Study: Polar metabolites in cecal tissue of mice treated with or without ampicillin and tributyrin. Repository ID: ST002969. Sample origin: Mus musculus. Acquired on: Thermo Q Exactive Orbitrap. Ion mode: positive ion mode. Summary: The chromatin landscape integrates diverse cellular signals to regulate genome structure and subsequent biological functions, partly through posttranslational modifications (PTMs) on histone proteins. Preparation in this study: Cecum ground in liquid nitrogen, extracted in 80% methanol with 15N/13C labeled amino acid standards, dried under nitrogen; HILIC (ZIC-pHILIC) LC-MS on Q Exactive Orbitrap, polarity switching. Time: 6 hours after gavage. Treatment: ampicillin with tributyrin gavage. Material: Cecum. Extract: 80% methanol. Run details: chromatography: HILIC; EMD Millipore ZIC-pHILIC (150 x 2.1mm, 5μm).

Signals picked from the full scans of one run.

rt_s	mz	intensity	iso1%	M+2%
173	797.468	8.4e5	-	-
173	865.408	7.8e5	-	-
173	510.392	7.7e5	-	-
174	260.186	1.4e6	14	-
174	239.139	9.4e5	12	-
174	556.297	1.9e6	27	-
174	526.314	1.3e6	-	-
176	608.465	1.1e6	-	-
181	171.113	1.8e6	9	-
182	702.541	8.9e5	-	-
183	104.070	3.4e6	5	-
183	212.095	2.6e6	7	5
183	88.076	1.4e6	5	-
183	100.112	9.9e5	7	-
189	118.086	1.9e6	-	-
198	123.055	1.4e7	6	-
211	167.093	1.3e6	8	-
220	271.060	1.6e6	17	2
233	104.107	1.5e6	5	-
250	627.534	4.0e6	45	-
250	625.519	8.2e5	49	-
255	599.503	1.4e6	44	-
258	255.065	2.4e6	17	1
261	603.534	1.5e6	44	-
261	601.519	8.6e5	46	-
262	575.503	1.6e6	-	-
266	577.519	8.5e5	42	-
268	836.542	2.2e6	59	-
268	812.543	1.8e6	-	-
273	813.546	8.1e5	-	-
279	788.543	1.7e6	-	-
284	202.180	8.1e5	12	-
286	464.283	5.9e6	26	4
286	517.331	3.5e6	28	3
286	482.294	1.9e6	33	-
286	500.304	1.5e6	28	-
286	522.326	1.1e6	33	-
288	400.342	2.1e6	25	4
288	524.371	7.0e7	29	5
288	531.309	4.5e6	28	-
